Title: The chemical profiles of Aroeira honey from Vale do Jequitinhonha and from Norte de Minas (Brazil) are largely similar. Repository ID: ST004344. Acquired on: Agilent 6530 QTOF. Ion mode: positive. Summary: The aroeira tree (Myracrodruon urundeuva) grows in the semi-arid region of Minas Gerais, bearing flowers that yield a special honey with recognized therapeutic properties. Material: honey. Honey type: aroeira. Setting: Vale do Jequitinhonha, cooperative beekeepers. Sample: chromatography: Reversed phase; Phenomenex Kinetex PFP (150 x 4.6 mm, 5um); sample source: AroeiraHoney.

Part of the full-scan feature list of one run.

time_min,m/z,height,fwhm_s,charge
5.46,158.155,1.1e3,9,-
5.46,145.049,1.0e3,10,-
5.46,158.059,1.3e3,5,-
5.47,126.968,9.2e2,9,-
5.48,194.081,1.4e3,6,-
5.48,392.293,1.2e3,8,-
5.48,126.948,9.7e2,10,-
5.49,116.931,1.9e3,7,-
5.49,105.035,1.1e3,3,-
5.49,419.318,1.1e3,17,-
5.49,138.091,9.8e2,7,-
5.50,456.209,2.4e3,13,-
5.51,299.117,1.1e3,6,-
5.52,140.958,1.6e3,20,-
5.52,382.149,1.1e3,31,-
5.53,414.268,1.8e3,6,-
5.53,194.117,1.7e3,13,-
5.53,109.944,1.1e3,4,-
5.53,121.101,9.4e2,7,-
5.54,152.057,4.0e3,6,-
5.55,134.942,1.2e3,15,-
5.55,124.040,1.2e3,3,-
5.55,221.090,1.1e3,5,-
5.55,234.155,9.6e2,5,-
5.56,137.046,3.5e3,6,1
5.56,254.994,9.4e2,5,-
5.57,152.981,1.6e3,40,-
5.57,405.129,1.1e3,8,-
5.57,149.059,1.8e3,3,-
5.57,111.044,1.2e3,5,-
5.57,245.078,1.0e3,4,-
5.57,106.972,9.7e2,9,-
5.58,170.997,1.4e3,34,-
5.58,125.024,9.3e2,3,-
5.59,320.123,2.0e3,6,-
5.59,198.931,1.2e3,10,-
5.59,234.151,1.1e3,16,-
5.59,120.907,9.7e2,43,-
5.59,179.073,9.2e2,8,-
5.61,206.092,1.1e3,7,-
5.61,170.080,1.0e3,5,-
5.62,103.055,1.5e3,6,-
5.62,265.025,1.5e3,5,-
5.63,265.022,1.2e3,5,-
5.63,129.058,1.0e3,7,-
5.63,297.238,1.0e3,3,-
5.63,152.107,9.4e2,5,-
5.64,180.102,1.2e3,7,-
5.64,126.968,1.1e3,6,-
5.64,118.066,9.9e2,7,-
5.64,326.124,9.6e2,5,-
5.65,136.077,9.2e2,4,-
5.66,365.105,1.2e3,10,-
5.66,130.029,1.0e3,6,-
5.66,353.301,9.8e2,10,-
5.67,254.994,1.1e3,11,-
5.67,353.306,1.0e3,8,-
5.68,229.060,1.4e3,5,-
5.70,320.114,3.3e3,7,-
5.70,122.096,2.3e3,3,-
5.70,149.058,1.6e3,6,-
5.71,122.052,1.1e3,9,-
5.73,241.944,2.3e3,145,-
5.73,130.065,1.7e3,6,-
5.73,124.039,1.2e3,7,-
5.73,292.178,1.2e3,7,-
5.73,175.085,1.0e3,5,-
5.73,478.389,3.8e3,5,1
5.73,203.081,9.4e2,4,-
5.74,231.078,2.5e3,5,-
5.74,458.417,1.0e3,4,-
5.75,142.907,9.6e2,14,-
5.76,365.109,1.2e3,11,-
5.76,126.968,9.9e2,5,-
5.77,366.264,1.0e3,4,-
5.78,265.023,1.4e3,8,-
5.78,252.170,1.4e3,5,-
5.78,137.966,1.3e3,13,-
5.78,130.995,9.4e2,4,-
5.79,110.071,1.4e3,18,-
5.79,166.960,1.5e3,7,-
5.80,316.999,9.8e2,7,-
5.81,179.070,1.0e3,6,-
5.81,142.904,9.8e2,2,-
5.81,255.268,9.7e2,8,-
5.82,236.150,1.0e3,24,-
5.83,161.060,1.9e3,10,-
5.83,124.038,1.1e3,4,-
5.83,241.105,1.0e3,4,-
5.83,109.944,9.8e2,7,-
5.84,299.114,2.7e3,5,-
5.84,338.123,1.2e3,9,-
5.84,141.003,9.3e2,29,-
5.84,102.128,2.5e3,54,-
5.84,140.960,1.5e3,6,-
5.85,365.106,1.7e3,27,-
5.85,290.111,1.5e3,4,-
5.85,105.034,1.2e3,4,-
5.85,124.991,9.9e2,9,-
5.87,371.319,1.1e3,7,-
5.88,244.942,1.9e3,116,-
5.88,124.040,1.1e3,27,-
5.89,170.995,1.5e3,9,-
5.89,381.142,2.5e3,5,-
5.89,234.158,2.3e3,11,-
5.89,297.241,1.7e3,8,-
5.89,322.129,1.6e3,7,-
5.90,339.157,1.6e3,5,-
5.90,140.955,1.3e3,6,-
5.91,364.198,1.4e3,5,-
5.91,132.044,9.8e2,6,-
5.92,543.181,2.2e3,4,-
5.92,252.168,9.5e2,9,-
5.93,141.959,1.4e3,78,-
5.94,121.029,2.5e3,10,-
5.94,394.207,9.9e2,14,-
5.95,383.147,2.3e3,6,1
5.95,279.160,1.5e3,11,-
5.95,413.224,9.5e2,3,-
5.95,380.141,9.3e2,5,-
5.95,167.034,1.5e3,22,-
5.95,351.121,1.4e3,3,-
5.96,315.157,1.7e3,23,-
5.99,234.157,2.1e3,16,-
5.99,161.058,1.5e3,8,-
5.99,338.124,9.7e2,5,-
6.00,100.956,2.5e3,13,-
6.00,176.092,2.2e3,29,-
6.00,258.077,9.5e2,3,-
6.01,214.144,1.8e3,22,-
6.01,166.959,1.6e3,14,-
6.01,122.057,1.0e3,9,-
6.02,414.270,1.6e3,17,-
6.02,111.045,1.5e3,24,-
6.02,353.304,1.2e3,20,-
6.02,110.073,1.0e3,5,-
6.04,143.060,1.0e3,3,-
6.05,124.965,1.1e3,11,-
6.05,178.123,1.1e3,10,-
6.05,190.143,9.3e2,3,-
6.06,216.979,1.2e3,16,-
6.06,108.914,9.7e2,5,-
6.07,152.981,1.7e3,17,-
6.07,216.123,1.2e3,7,-
6.08,134.893,1.5e3,23,-
6.08,144.101,1.1e3,5,-
6.08,382.147,9.3e2,8,-
6.10,236.150,1.4e3,7,-
6.10,135.080,1.0e3,11,-
6.11,441.804,1.3e3,16,-
6.11,207.032,1.2e3,10,-
6.11,308.114,1.0e3,7,-
6.11,162.129,9.4e2,13,-
6.12,110.009,2.5e3,52,-
6.12,243.941,1.1e3,10,-
6.13,198.928,9.5e2,3,-
6.14,180.103,2.2e3,5,-
6.14,122.057,1.0e3,5,-
6.14,223.062,9.7e2,18,-
6.15,353.303,1.2e3,14,-
6.15,136.060,1.1e3,4,-
6.15,179.071,9.6e2,27,-
6.15,123.116,9.3e2,4,-
6.16,297.241,2.3e3,8,-
6.16,329.171,1.8e3,8,-
6.16,135.044,1.7e3,9,-
6.16,279.160,1.6e3,13,-
6.16,109.944,1.5e3,3,-
6.16,273.184,1.1e3,12,-
6.16,255.268,1.0e3,3,-
6.16,261.043,1.0e3,3,-
6.16,156.921,1.0e3,5,-
6.16,360.165,9.5e2,9,-
6.16,490.192,3.4e3,5,1
6.16,121.030,2.7e3,13,1
6.16,127.040,1.9e3,16,-
6.17,140.956,1.9e3,5,-
6.17,149.058,1.6e3,6,-
6.17,110.068,1.4e3,6,-
6.18,133.928,2.1e3,42,-
6.18,161.061,1.4e3,8,-
6.18,127.073,1.1e3,19,-
6.18,102.947,9.8e2,8,-
6.18,106.971,9.3e2,10,-
6.19,108.914,1.0e3,5,-
6.20,194.118,3.1e3,24,-
6.20,232.201,2.3e3,4,-
6.20,134.941,1.2e3,9,-
6.20,365.135,1.1e3,5,-
6.21,165.902,9.6e2,6,-
6.22,127.037,1.8e3,17,-
6.22,107.049,9.7e2,13,-
6.22,173.071,3.2e3,5,-
6.22,414.269,1.6e3,13,-
6.22,167.035,1.1e3,9,-
6.22,107.068,9.3e2,7,-
6.23,250.094,1.2e3,4,-
6.24,246.113,3.7e3,5,-
6.24,351.122,3.5e3,5,-
6.24,274.109,2.2e3,6,-
